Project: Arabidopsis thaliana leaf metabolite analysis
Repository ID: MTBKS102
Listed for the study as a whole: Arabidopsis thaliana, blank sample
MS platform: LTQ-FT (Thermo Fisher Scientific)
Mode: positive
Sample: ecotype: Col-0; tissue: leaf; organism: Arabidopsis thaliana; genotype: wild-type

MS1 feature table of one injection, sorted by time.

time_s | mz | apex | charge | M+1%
3149 | 1081.611 | 2.2e4 | 1 | 74
3149 | 1121.640 | 2.0e4 | - | -
3149 | 271.188 | 2.0e4 | - | -
3149 | 873.478 | 1.7e4 | - | -
3153 | 861.497 | 1.8e4 | - | -
3154 | 1124.778 | 1.1e4 | - | -
3156 | 393.229 | 2.2e4 | - | -
3156 | 765.534 | 2.9e4 | - | -
3157 | 585.452 | 2.4e4 | - | -
3158 | 1254.533 | 2.0e4 | - | -
3158 | 770.464 | 1.5e4 | - | -
3158 | 1118.724 | 1.2e4 | - | -
3159 | 1123.566 | 9.6e3 | - | -
3161 | 471.105 | 1.6e4 | - | -
3165 | 1356.782 | 2.3e4 | 1 | 65
3165 | 1109.663 | 1.5e4 | - | -
3166 | 769.461 | 2.6e4 | - | -
3166 | 1127.693 | 1.5e4 | - | -
3166 | 1139.725 | 1.2e4 | - | -
3166 | 831.457 | 2.5e4 | - | -
3167 | 1355.777 | 2.6e4 | - | -
3167 | 1184.164 | 1.4e4 | - | -
3169 | 786.464 | 2.6e4 | - | -
3173 | 380.032 | 2.9e4 | - | -
3175 | 309.992 | 1.2e4 | - | -
3176 | 236.184 | 3.5e4 | - | -
3176 | 308.003 | 2.0e4 | - | -
3176 | 1125.743 | 1.7e4 | - | -
3177 | 377.042 | 1.6e4 | - | -
3180 | 311.996 | 2.3e4 | - | -
3180 | 890.531 | 1.9e4 | - | -
3183 | 889.529 | 2.5e4 | - | -
3183 | 311.001 | 1.9e4 | - | -
3185 | 953.428 | 2.5e4 | - | -
3185 | 1123.584 | 1.4e4 | - | -
3186 | 858.506 | 4.2e4 | - | -
3189 | 945.518 | 4.1e4 | 1 | 55
3189 | 236.184 | 3.8e4 | - | -
3189 | 891.508 | 2.4e4 | - | -
3191 | 861.497 | 2.7e4 | - | -
